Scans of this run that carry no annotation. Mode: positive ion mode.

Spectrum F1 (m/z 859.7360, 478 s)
peak_list <- data.frame(m_z = c(801.6839, 184.0724),
  rel_int = c(999, 172))

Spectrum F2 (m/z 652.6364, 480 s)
peak_list <- data.frame(m_z = c(652.6336, 643.5104, 635.5562, 634.6198, 617.5583, 617.5356, 575.4988, 565.5704, 553.5435, 535.5406, 379.2858, 355.2833, 337.2725, 59.0629),
  rel_int = c(999, 26, 26, 50, 45, 33, 61, 33, 32, 26, 99, 134, 46, 101))

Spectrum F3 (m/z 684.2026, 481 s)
peak_list <- data.frame(m_z = c(684.2021, 489.0566, 429.0889, 400.9818, 355.0702, 341.0180, 295.1028, 281.0521, 266.9976, 221.0845, 207.0328, 147.0653),
  rel_int = c(999, 16, 357, 31, 148, 224, 16, 39, 33, 68, 38, 20))

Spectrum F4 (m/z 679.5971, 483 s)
peak_list <- data.frame(m_z = c(679.5975, 661.6256, 620.5863, 603.5978, 602.5867, 581.5240, 580.5945, 579.5815, 562.6019, 381.2996, 379.2827, 262.2538, 60.0661, 59.0632),
  rel_int = c(999, 29, 18, 35, 43, 25, 41, 22, 31, 15, 17, 25, 15, 475))

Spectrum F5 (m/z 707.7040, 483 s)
peak_list <- data.frame(m_z = c(707.6964, 667.2554, 620.5963, 608.5900, 602.5876, 590.6009, 590.5801, 584.5705, 280.2687, 278.2867, 264.2617, 262.2519, 88.1135),
  rel_int = c(999, 13, 146, 31, 326, 26, 31, 30, 15, 12, 18, 77, 211))

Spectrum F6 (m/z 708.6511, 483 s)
peak_list <- data.frame(m_z = c(691.4796, 690.6679, 667.2183, 663.4537, 621.6051, 609.6058, 603.5911, 602.5978, 602.5803, 263.2531, 262.2538, 100.1106, 88.1130, 88.0779),
  rel_int = c(47, 58, 64, 120, 181, 65, 672, 60, 92, 75, 93, 64, 999, 253))

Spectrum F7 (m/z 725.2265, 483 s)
peak_list <- data.frame(m_z = c(667.2389, 666.4941, 666.4645, 651.2160, 643.5315, 643.3199, 626.6100, 626.5947, 362.2760, 335.1256, 335.1102, 59.0622),
  rel_int = c(154, 137, 51, 34, 999, 101, 282, 66, 50, 243, 146, 100))

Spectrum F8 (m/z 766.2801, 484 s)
peak_list <- data.frame(m_z = c(766.2722, 749.6216, 667.6467, 667.2511, 667.2263, 649.6412, 581.5292, 580.5544, 580.5255, 577.5097, 493.3927, 492.3815, 184.0706, 100.1132),
  rel_int = c(999, 26, 99, 75, 37, 49, 93, 70, 46, 231, 41, 128, 111, 147))

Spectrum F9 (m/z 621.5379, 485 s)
peak_list <- data.frame(m_z = c(621.5289, 603.5886, 585.5830, 263.2553, 262.2531),
  rel_int = c(30, 999, 101, 156, 185))

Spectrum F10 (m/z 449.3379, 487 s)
peak_list <- data.frame(m_z = c(449.3389, 419.3416, 410.3331, 366.2119, 350.3398, 59.0636),
  rel_int = c(999, 89, 50, 24, 142, 641))

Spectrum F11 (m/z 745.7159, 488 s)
peak_list <- data.frame(m_z = c(745.7184, 646.6264, 646.6024, 628.5974, 610.6193, 610.5905, 604.5272, 598.6042, 264.2695, 262.2570, 184.0729),
  rel_int = c(343, 155, 192, 999, 99, 106, 105, 39, 182, 102, 121))

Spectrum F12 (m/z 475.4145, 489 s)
peak_list <- data.frame(m_z = c(475.4193, 427.3417, 419.3544, 419.2474, 419.2237, 392.2120, 363.1800, 363.1665, 309.1490, 307.1100, 251.0550, 167.0736, 149.0571, 107.0467),
  rel_int = c(768, 655, 999, 397, 288, 209, 134, 436, 124, 247, 279, 205, 623, 237))

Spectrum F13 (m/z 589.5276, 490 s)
peak_list <- data.frame(m_z = c(589.5245, 370.3527, 59.0723, 59.0631),
  rel_int = c(999, 43, 51, 245))

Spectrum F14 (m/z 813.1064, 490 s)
peak_list <- data.frame(m_z = c(810.6207, 810.5778, 810.5611, 809.6487, 809.5930, 788.6780, 788.6397, 787.6681, 786.5966, 780.6181, 632.6356, 265.2748, 264.2620, 184.0730),
  rel_int = c(91, 44, 55, 96, 105, 104, 136, 86, 54, 86, 96, 68, 62, 999))

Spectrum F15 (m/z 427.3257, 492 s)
peak_list <- data.frame(m_z = c(427.3289, 418.3248, 412.3192, 406.3349, 295.2090, 264.2682, 222.0206, 185.1158, 184.0720, 162.9462, 136.9308, 101.1160, 100.1142, 88.1144),
  rel_int = c(999, 211, 20, 13, 21, 94, 40, 20, 17, 139, 14, 12, 18, 15))

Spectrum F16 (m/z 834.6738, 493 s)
peak_list <- data.frame(m_z = c(816.6225, 805.1336, 693.6164, 632.6313, 548.4080, 484.2829, 474.3709, 376.3936, 361.2744),
  rel_int = c(63, 50, 586, 41, 33, 106, 907, 33, 999))

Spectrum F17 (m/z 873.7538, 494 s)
peak_list <- data.frame(m_z = c(815.6989, 786.6019, 184.0729),
  rel_int = c(999, 70, 153))

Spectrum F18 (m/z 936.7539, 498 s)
peak_list <- data.frame(m_z = c(936.7490, 878.6994, 851.6968, 184.0732),
  rel_int = c(281, 999, 104, 65))

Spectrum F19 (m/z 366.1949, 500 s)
peak_list <- data.frame(m_z = c(366.1994, 306.1637, 282.1402, 279.0948, 223.1099, 201.0530, 201.0427, 139.0144, 127.0841, 100.1135, 88.1138),
  rel_int = c(343, 37, 78, 999, 67, 60, 73, 37, 33, 32, 464))

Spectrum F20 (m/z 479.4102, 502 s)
peak_list <- data.frame(m_z = c(89.1171, 88.1138, 88.0771),
  rel_int = c(225, 999, 50))

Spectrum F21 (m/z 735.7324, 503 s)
peak_list <- data.frame(m_z = c(735.7314, 648.6233, 636.6279, 630.6153, 618.6162, 612.6046, 264.2693, 88.1135),
  rel_int = c(999, 126, 52, 348, 22, 27, 67, 237))

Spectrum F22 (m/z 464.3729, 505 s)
peak_list <- data.frame(m_z = c(464.3696, 447.1213, 447.1032, 435.3470, 434.8436, 434.3381, 425.3293, 381.1872, 343.0092, 264.2685, 162.9458, 102.1267, 88.1124, 74.0980),
  rel_int = c(999, 54, 54, 44, 106, 385, 57, 62, 59, 52, 73, 55, 67, 785))

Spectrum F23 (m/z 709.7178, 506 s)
peak_list <- data.frame(m_z = c(709.7148, 622.6133, 604.6001, 586.5903, 264.2688, 236.2361, 88.1132),
  rel_int = c(999, 142, 419, 28, 58, 26, 267))

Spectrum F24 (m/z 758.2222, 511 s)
peak_list <- data.frame(m_z = c(758.2191, 503.1064, 429.0878, 415.0359, 355.0691, 341.0177, 326.9655, 295.1024, 281.0509, 266.9992, 221.0839, 207.0320, 184.0730, 147.0650),
  rel_int = c(999, 147, 105, 58, 60, 82, 14, 10, 181, 7, 39, 17, 15, 18))

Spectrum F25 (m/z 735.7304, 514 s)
peak_list <- data.frame(m_z = c(735.7338, 648.6290, 636.6288, 630.6177, 618.6179, 612.6072, 600.6068, 278.2841, 264.2675, 262.2512, 88.1135),
  rel_int = c(999, 116, 230, 283, 568, 22, 48, 70, 36, 46, 206))

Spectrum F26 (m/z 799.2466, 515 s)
peak_list <- data.frame(m_z = c(799.2473, 782.5681, 739.5637, 737.4568, 737.4199, 695.6077, 695.5508, 658.6129, 409.3098, 392.2856, 391.2811, 184.0741, 149.0239, 59.0634),
  rel_int = c(999, 45, 49, 22, 38, 21, 21, 36, 41, 200, 148, 124, 55, 76))

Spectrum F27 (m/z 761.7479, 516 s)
peak_list <- data.frame(m_z = c(761.7504, 744.5485, 662.6479, 644.6344, 626.6218, 278.2859, 264.2664, 185.0765, 184.0735),
  rel_int = c(369, 39, 339, 999, 72, 116, 53, 54, 338))

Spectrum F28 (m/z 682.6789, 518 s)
peak_list <- data.frame(m_z = c(682.6760, 665.4542, 664.6428, 637.6331, 619.6184, 618.6174, 609.4083, 601.6462, 601.6006, 265.2705, 264.2697, 59.0634),
  rel_int = c(999, 156, 39, 379, 809, 68, 25, 25, 32, 93, 158, 76))

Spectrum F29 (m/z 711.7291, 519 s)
peak_list <- data.frame(m_z = c(711.7247, 666.6529, 648.6210, 638.6545, 638.6301, 624.6329, 624.6082, 620.6364, 619.6371, 618.6113, 606.6066, 265.2725, 88.1129, 74.0955),
  rel_int = c(999, 26, 58, 23, 25, 150, 47, 81, 14, 11, 86, 18, 152, 16))

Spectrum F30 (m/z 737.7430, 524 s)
peak_list <- data.frame(m_z = c(737.7495, 720.5785, 702.5761, 684.5645, 650.6423, 638.6438, 632.6331, 620.6316, 579.5358, 432.2849, 179.0027, 88.1129, 59.0638),
  rel_int = c(999, 31, 210, 40, 146, 784, 161, 391, 151, 56, 31, 164, 130))

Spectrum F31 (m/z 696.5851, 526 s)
peak_list <- data.frame(m_z = c(679.5560, 638.6489, 633.6400, 581.5414, 580.5371, 579.5336, 369.3525, 311.2204, 293.2122, 59.0630),
  rel_int = c(46, 33, 65, 999, 41, 111, 253, 36, 43, 103))

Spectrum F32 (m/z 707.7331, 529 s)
peak_list <- data.frame(m_z = c(707.7325, 690.7292, 690.7032, 672.5908, 667.2375, 630.5367, 620.6353, 608.6325, 590.6232, 524.4772, 340.3607, 268.2991, 88.1125),
  rel_int = c(750, 48, 41, 43, 39, 43, 84, 999, 151, 53, 33, 98, 127))

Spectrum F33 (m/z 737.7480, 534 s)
peak_list <- data.frame(m_z = c(737.7458, 702.5757, 650.6417, 638.6424, 632.6321, 614.6210, 579.5310, 264.2678, 88.1133),
  rel_int = c(999, 25, 182, 71, 440, 35, 16, 81, 314))

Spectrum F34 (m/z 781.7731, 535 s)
peak_list <- data.frame(m_z = c(764.6323, 746.6273, 728.6093, 722.5436, 722.4796, 699.6566, 682.6711, 598.4874, 476.3282, 475.3326, 223.0444, 222.0482, 184.0741, 132.1384),
  rel_int = c(158, 999, 97, 106, 497, 79, 343, 335, 177, 153, 138, 82, 179, 232))

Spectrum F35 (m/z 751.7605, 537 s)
peak_list <- data.frame(m_z = c(751.7604, 711.3743, 710.3835, 664.6586, 652.6578, 646.6492, 634.6465, 628.6331, 616.6400, 278.2843, 88.1138),
  rel_int = c(999, 27, 347, 114, 676, 305, 311, 23, 20, 35, 207))

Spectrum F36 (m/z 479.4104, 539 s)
peak_list <- data.frame(m_z = c(89.1166, 88.1132, 88.0774),
  rel_int = c(246, 999, 33))

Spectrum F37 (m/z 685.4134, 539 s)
peak_list <- data.frame(m_z = c(685.4146, 683.3690, 667.4683, 644.2978, 563.1815, 468.4045, 430.0906, 429.0920, 401.9786, 355.0646, 342.0194, 341.0117, 317.2182, 317.2062),
  rel_int = c(999, 22, 22, 32, 10, 9, 31, 42, 17, 16, 22, 22, 11, 41))

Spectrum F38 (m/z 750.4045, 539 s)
peak_list <- data.frame(m_z = c(750.4041, 709.3785),
  rel_int = c(160, 999))

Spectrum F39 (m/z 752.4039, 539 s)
peak_list <- data.frame(m_z = c(752.4105, 711.3772, 665.6591, 653.6625, 652.6593, 647.6484, 635.6516, 634.6534, 88.1135),
  rel_int = c(193, 999, 54, 693, 153, 142, 335, 66, 74))

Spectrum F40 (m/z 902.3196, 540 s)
peak_list <- data.frame(m_z = c(902.3196, 858.5535, 843.6462, 843.6071, 842.5703, 842.5457, 842.1279, 815.7036, 815.6766, 806.5508, 605.4820, 339.2998, 184.0692, 88.1125),
  rel_int = c(999, 69, 51, 68, 17, 68, 34, 210, 265, 33, 43, 81, 135, 305))

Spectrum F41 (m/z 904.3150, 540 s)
peak_list <- data.frame(m_z = c(904.3157, 887.6053, 887.5687, 845.6744, 845.6170, 845.5780, 844.5687, 844.5133, 819.7012, 674.6307, 605.4838, 577.5257, 184.0724, 88.1133),
  rel_int = c(999, 156, 495, 254, 407, 153, 152, 381, 150, 227, 172, 324, 529, 312))

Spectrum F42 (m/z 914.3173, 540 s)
peak_list <- data.frame(m_z = c(914.3189, 897.7631, 879.7390, 856.7069, 854.6180, 772.5985, 617.5131, 601.5319, 601.5129, 599.5212, 599.5012, 597.4978, 597.4718, 100.1137),
  rel_int = c(999, 50, 576, 25, 39, 20, 21, 20, 31, 49, 31, 57, 21, 79))

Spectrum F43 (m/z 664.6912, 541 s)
peak_list <- data.frame(m_z = c(646.6500, 628.6364, 296.2963, 278.2849, 264.2694),
  rel_int = c(999, 113, 39, 245, 112))

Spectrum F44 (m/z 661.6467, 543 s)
peak_list <- data.frame(m_z = c(661.6514, 626.6108, 360.3521, 346.3346, 293.2096),
  rel_int = c(284, 999, 77, 76, 55))

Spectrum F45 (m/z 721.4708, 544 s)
peak_list <- data.frame(m_z = c(721.4759, 686.6017, 622.6514, 606.5615, 604.6382, 604.6087, 580.5405, 451.2171, 268.3005, 100.1113, 59.0634),
  rel_int = c(999, 5, 110, 7, 17, 6, 36, 35, 9, 5, 10))

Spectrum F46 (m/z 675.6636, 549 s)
peak_list <- data.frame(m_z = c(675.6638, 658.6382, 640.6262, 360.3517),
  rel_int = c(117, 38, 999, 331))

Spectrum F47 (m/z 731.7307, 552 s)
peak_list <- data.frame(m_z = c(731.7209, 729.3965, 713.6802, 699.6370, 671.6801, 671.5941, 640.6241, 370.3531, 360.3394, 184.0713, 173.1383, 102.1278, 74.0980, 74.0614),
  rel_int = c(999, 31, 26, 10, 10, 40, 43, 15, 15, 107, 10, 12, 322, 11))

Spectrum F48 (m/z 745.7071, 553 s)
peak_list <- data.frame(m_z = c(745.7158, 743.3555, 88.1126, 88.0763),
  rel_int = c(999, 11, 272, 132))

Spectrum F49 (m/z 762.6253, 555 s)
peak_list <- data.frame(m_z = c(745.6359, 702.6053, 680.6207, 601.5160, 575.5019, 573.4871, 547.4692, 545.4562, 519.4413, 517.4254, 491.4095, 465.3935, 463.3762, 184.0735),
  rel_int = c(69, 72, 999, 220, 53, 132, 46, 72, 62, 32, 160, 365, 234, 72))

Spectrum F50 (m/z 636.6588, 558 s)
peak_list <- data.frame(m_z = c(636.6648, 619.6370, 618.6550, 368.3894, 286.3112, 268.3001),
  rel_int = c(999, 26, 232, 62, 29, 159))

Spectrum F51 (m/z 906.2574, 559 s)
peak_list <- data.frame(m_z = c(906.2585, 889.2339, 651.1432, 577.1236, 503.1069, 429.0894, 415.0379, 355.0704, 341.0186, 295.1044, 281.0506, 266.9987, 221.0845, 207.0320),
  rel_int = c(999, 13, 6, 7, 18, 161, 10, 112, 42, 13, 32, 7, 28, 8))

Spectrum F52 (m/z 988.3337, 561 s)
peak_list <- data.frame(m_z = c(988.3351, 971.6368, 971.6105, 953.6031, 928.5297, 928.4089, 925.5869, 923.5707, 921.5476, 907.5334, 893.5660, 893.5262, 821.4889, 100.1134),
  rel_int = c(999, 7, 12, 22, 17, 23, 10, 11, 6, 81, 6, 6, 22, 70))

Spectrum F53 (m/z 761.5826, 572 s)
peak_list <- data.frame(m_z = c(761.5864, 743.6242, 185.0768, 184.0722),
  rel_int = c(999, 5, 25, 142))

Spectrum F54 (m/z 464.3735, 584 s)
peak_list <- data.frame(m_z = c(464.3745, 447.1166, 429.0764, 417.3127, 381.2144, 363.1690, 343.0100, 88.1145, 74.0986),
  rel_int = c(999, 41, 69, 29, 55, 60, 59, 68, 914))

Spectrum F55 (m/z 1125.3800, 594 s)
peak_list <- data.frame(m_z = c(1107.5182, 1065.6115, 1009.8339, 949.7184, 900.7200, 899.6897, 849.7108, 849.6877, 219.1770, 184.0756, 89.1186, 88.1133, 88.0761),
  rel_int = c(146, 286, 278, 674, 810, 262, 128, 106, 410, 119, 83, 999, 62))

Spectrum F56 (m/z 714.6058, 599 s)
peak_list <- data.frame(m_z = c(714.5999, 385.3453, 369.3510, 367.3395, 243.2099),
  rel_int = c(469, 105, 999, 154, 41))

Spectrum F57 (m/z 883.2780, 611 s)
peak_list <- data.frame(m_z = c(883.2783, 877.7242, 782.5807, 613.8909, 612.8835, 611.8842, 610.8704, 609.8596, 597.4994, 581.8442, 580.8294, 579.8240, 578.8121, 575.5079),
  rel_int = c(999, 259, 21, 57, 72, 125, 112, 30, 24, 80, 132, 219, 159, 26))

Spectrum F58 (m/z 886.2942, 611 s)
peak_list <- data.frame(m_z = c(886.2997, 868.8320, 868.7419, 867.8338, 614.8983, 613.8934, 612.8865, 582.8497, 581.8356, 580.8303, 564.5110, 563.4987),
  rel_int = c(999, 22, 17, 78, 39, 254, 40, 32, 547, 49, 25, 25))

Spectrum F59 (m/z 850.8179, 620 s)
peak_list <- data.frame(m_z = c(833.7498, 605.5436, 604.5403, 603.5361, 579.5262, 578.5234, 577.5106, 576.5076, 575.5050, 553.5111, 552.5079, 551.4973, 550.4930, 549.4893),
  rel_int = c(93, 197, 125, 37, 365, 295, 999, 898, 361, 524, 530, 667, 556, 215))

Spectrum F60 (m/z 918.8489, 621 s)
peak_list <- data.frame(m_z = c(918.8373, 615.8975, 614.8956, 613.8919, 612.8853, 88.1136),
  rel_int = c(999, 31, 618, 877, 65, 402))

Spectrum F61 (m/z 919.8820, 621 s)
peak_list <- data.frame(m_z = c(615.8990, 614.8962, 613.8922, 89.1167, 88.1137, 88.0764),
  rel_int = c(597, 999, 443, 60, 511, 49))

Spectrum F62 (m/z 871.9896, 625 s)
peak_list <- data.frame(m_z = c(854.7425, 601.5226, 600.5094, 598.4885, 597.4918, 591.5334, 576.5121, 574.6001, 574.5093, 573.5219, 573.4746, 572.5725, 572.4734, 250.2560),
  rel_int = c(745, 667, 250, 282, 208, 248, 629, 224, 407, 203, 163, 999, 314, 161))

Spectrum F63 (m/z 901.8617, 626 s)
peak_list <- data.frame(m_z = c(884.7759, 866.7667, 628.5369, 627.5334, 606.5496, 604.5346, 603.5321, 602.5190, 601.5157, 600.5049, 599.5017, 578.5212, 577.5176, 339.2891),
  rel_int = c(766, 127, 218, 84, 132, 835, 592, 999, 741, 423, 259, 170, 97, 62))

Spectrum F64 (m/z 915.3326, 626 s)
peak_list <- data.frame(m_z = c(915.3313, 614.8971, 613.8892, 612.8840, 611.8792, 610.8721, 609.8651),
  rel_int = c(999, 13, 104, 251, 398, 372, 39))

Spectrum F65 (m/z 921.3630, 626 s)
peak_list <- data.frame(m_z = c(918.7755, 616.9004, 615.8942, 614.8957, 613.8876, 612.8781, 611.8727),
  rel_int = c(85, 792, 999, 582, 110, 59, 62))

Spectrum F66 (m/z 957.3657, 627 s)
peak_list <- data.frame(m_z = c(957.3629, 954.7791, 954.7311, 940.7856, 701.5214, 675.5280, 101.1135, 100.1127, 83.0873, 74.0983, 59.0622, 55.0586),
  rel_int = c(999, 63, 63, 282, 41, 86, 145, 960, 94, 169, 76, 45))

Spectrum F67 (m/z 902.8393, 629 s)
peak_list <- data.frame(m_z = c(885.7824, 629.5430, 628.5388, 607.5587, 606.5538, 605.5432, 604.5394, 603.5282, 602.5234, 601.5151, 600.5062, 579.5261, 578.5232, 577.5182),
  rel_int = c(537, 267, 162, 278, 190, 640, 480, 999, 756, 480, 238, 347, 362, 155))

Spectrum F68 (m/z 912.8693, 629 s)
peak_list <- data.frame(m_z = c(895.7751, 894.8609, 830.7272, 632.6359, 630.6199, 628.6011, 627.5349, 625.5197, 615.5360, 614.6194, 613.5181, 599.5043, 591.5323, 264.2696),
  rel_int = c(364, 999, 248, 560, 547, 109, 98, 235, 270, 180, 279, 200, 915, 209))

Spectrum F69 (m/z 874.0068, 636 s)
peak_list <- data.frame(m_z = c(856.8655, 856.8343, 856.8030, 856.7459, 786.5928, 758.5895, 602.5235, 600.5174, 578.5258, 576.5051, 575.5002, 574.5924, 574.4855, 369.3536),
  rel_int = c(241, 268, 172, 392, 389, 162, 306, 573, 305, 999, 807, 451, 448, 219))

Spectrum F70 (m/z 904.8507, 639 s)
peak_list <- data.frame(m_z = c(887.7964, 633.5786, 631.5636, 630.5561, 607.5594, 606.5524, 605.5413, 604.5374, 603.5281, 602.5222, 601.5190, 579.5240, 578.5214, 575.5031),
  rel_int = c(176, 38, 212, 37, 507, 301, 999, 797, 614, 350, 104, 37, 34, 259))

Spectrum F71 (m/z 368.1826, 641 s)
peak_list <- data.frame(m_z = c(368.1823, 281.1025, 280.0942, 239.1461, 160.1196, 148.1109, 116.1445, 102.1268, 88.1145, 60.0830),
  rel_int = c(876, 242, 161, 297, 243, 117, 388, 340, 999, 37))

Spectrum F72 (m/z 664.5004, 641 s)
peak_list <- data.frame(m_z = c(647.5752, 647.4477, 629.5450, 629.5197, 608.4108, 495.2690, 440.2023, 369.3504, 367.3356),
  rel_int = c(33, 35, 53, 38, 69, 34, 34, 999, 50))

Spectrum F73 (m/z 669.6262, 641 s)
peak_list <- data.frame(m_z = c(669.6273, 372.3616, 371.3580, 370.3551, 369.3512),
  rel_int = c(669, 464, 999, 861, 248))

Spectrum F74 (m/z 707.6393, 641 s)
peak_list <- data.frame(m_z = c(707.6420, 690.7147, 410.3877, 203.1837, 88.1182, 59.0631),
  rel_int = c(999, 67, 150, 15, 10, 217))

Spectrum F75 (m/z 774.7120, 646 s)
peak_list <- data.frame(m_z = c(774.7134, 757.7966, 715.4576, 345.2162, 100.1124, 83.0880),
  rel_int = c(999, 15, 11, 13, 346, 17))

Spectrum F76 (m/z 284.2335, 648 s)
peak_list <- data.frame(m_z = c(284.2310, 267.1514, 266.1886, 249.1759, 242.1429, 242.1173, 239.1583, 201.1572, 199.1790, 197.1492, 197.1272, 183.0815, 163.9809, 88.1138),
  rel_int = c(377, 104, 97, 67, 73, 66, 105, 137, 162, 95, 107, 69, 76, 999))

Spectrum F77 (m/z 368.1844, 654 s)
peak_list <- data.frame(m_z = c(351.2350, 351.1319, 308.0006, 287.2760, 281.1947, 281.1042, 239.1501, 238.9741, 233.2235, 159.1115, 127.0891, 102.1305, 88.1132, 84.0877),
  rel_int = c(262, 472, 172, 190, 470, 364, 206, 216, 171, 212, 197, 467, 999, 205))

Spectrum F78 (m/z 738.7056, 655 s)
peak_list <- data.frame(m_z = c(736.3512, 703.5798, 580.5336, 382.3501, 370.3534, 369.3503, 88.1133, 88.0767),
  rel_int = c(36, 98, 113, 38, 87, 105, 999, 805))

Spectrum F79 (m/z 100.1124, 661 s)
peak_list <- data.frame(m_z = c(100.1151, 83.0879, 55.0582, 53.0424),
  rel_int = c(625, 725, 999, 38))

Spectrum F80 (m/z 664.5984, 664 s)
peak_list <- data.frame(m_z = c(664.5892, 647.6909, 647.5493, 646.5779, 629.5389, 608.3999, 577.4247, 576.4150, 565.5703, 552.3193, 496.2646, 369.3528, 124.9710, 102.1305),
  rel_int = c(999, 57, 105, 39, 381, 117, 116, 32, 52, 80, 85, 659, 34, 36))

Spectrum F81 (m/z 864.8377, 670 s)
peak_list <- data.frame(m_z = c(864.8321, 847.8101, 619.6060, 593.5829, 591.5703, 577.5176, 565.5515, 563.5395),
  rel_int = c(990, 172, 35, 54, 999, 181, 672, 123))

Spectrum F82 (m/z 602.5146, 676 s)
peak_list <- data.frame(m_z = c(602.5138, 585.4453, 585.3121, 567.5142, 441.3239, 88.1145, 88.0769),
  rel_int = c(999, 19, 19, 25, 16, 419, 17))

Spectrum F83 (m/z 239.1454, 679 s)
peak_list <- data.frame(m_z = c(239.1433, 197.1366, 197.0953, 170.0787, 163.0746, 155.0967, 155.0843, 155.0445, 127.0495, 116.1417, 105.0342, 102.1299, 102.0952, 84.0840),
  rel_int = c(999, 73, 148, 34, 113, 33, 41, 59, 84, 39, 107, 61, 53, 96))

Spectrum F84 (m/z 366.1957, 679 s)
peak_list <- data.frame(m_z = c(366.1980, 331.2589, 279.0935, 263.0135, 223.1054, 201.0452, 88.1129),
  rel_int = c(246, 40, 999, 48, 39, 94, 637))

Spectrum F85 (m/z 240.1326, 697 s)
peak_list <- data.frame(m_z = c(240.1349, 223.1218, 198.1568, 198.1234, 198.0876, 181.1277, 180.9790, 164.0801, 156.0766, 153.1016, 149.0230, 127.0869, 85.0405, 84.0821),
  rel_int = c(999, 25, 24, 48, 44, 23, 120, 22, 21, 30, 46, 559, 250, 30))

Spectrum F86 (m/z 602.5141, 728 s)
peak_list <- data.frame(m_z = c(602.5124, 542.2651, 537.2503, 525.2227, 88.1134, 88.0773),
  rel_int = c(999, 14, 16, 14, 340, 64))

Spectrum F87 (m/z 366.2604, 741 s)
peak_list <- data.frame(m_z = c(366.2599, 331.2482, 279.0939, 223.1093, 201.0464, 88.1135),
  rel_int = c(294, 35, 999, 43, 94, 689))

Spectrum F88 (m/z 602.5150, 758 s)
peak_list <- data.frame(m_z = c(602.5104, 567.3309, 542.8181, 525.2195, 480.8746, 212.1236, 88.1134, 88.0771),
  rel_int = c(999, 20, 12, 14, 12, 12, 301, 58))

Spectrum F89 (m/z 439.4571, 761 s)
peak_list <- data.frame(m_z = c(439.4615, 422.3555, 421.2475, 379.2230, 357.1465, 352.3575, 352.2345, 352.2033, 338.2076, 116.1416, 102.1294, 100.1117, 89.1167, 88.1136),
  rel_int = c(657, 56, 33, 58, 56, 369, 82, 124, 119, 32, 167, 45, 36, 999))

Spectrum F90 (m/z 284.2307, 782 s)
peak_list <- data.frame(m_z = c(284.2327, 267.1493, 242.1456, 239.1479, 225.1224, 224.0293, 201.1586, 199.1811, 197.1328, 183.1106, 143.1532, 127.0866, 114.9612, 88.1132),
  rel_int = c(586, 49, 43, 54, 44, 46, 85, 123, 87, 53, 41, 44, 46, 999))

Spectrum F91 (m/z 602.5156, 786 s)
peak_list <- data.frame(m_z = c(602.5071, 555.2739, 525.2125, 462.8769, 212.1248, 88.1135, 88.0765),
  rel_int = c(999, 13, 18, 9, 15, 285, 57))

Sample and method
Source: Homo sapiens
Study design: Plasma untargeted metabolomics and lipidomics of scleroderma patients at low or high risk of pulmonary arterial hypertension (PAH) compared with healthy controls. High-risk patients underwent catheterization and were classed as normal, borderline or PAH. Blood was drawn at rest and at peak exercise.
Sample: material: plasma; treatment: peak exercise; clinical group: healthy control; method: reversed-phase LC-MS, positive mode, QTOF
Project: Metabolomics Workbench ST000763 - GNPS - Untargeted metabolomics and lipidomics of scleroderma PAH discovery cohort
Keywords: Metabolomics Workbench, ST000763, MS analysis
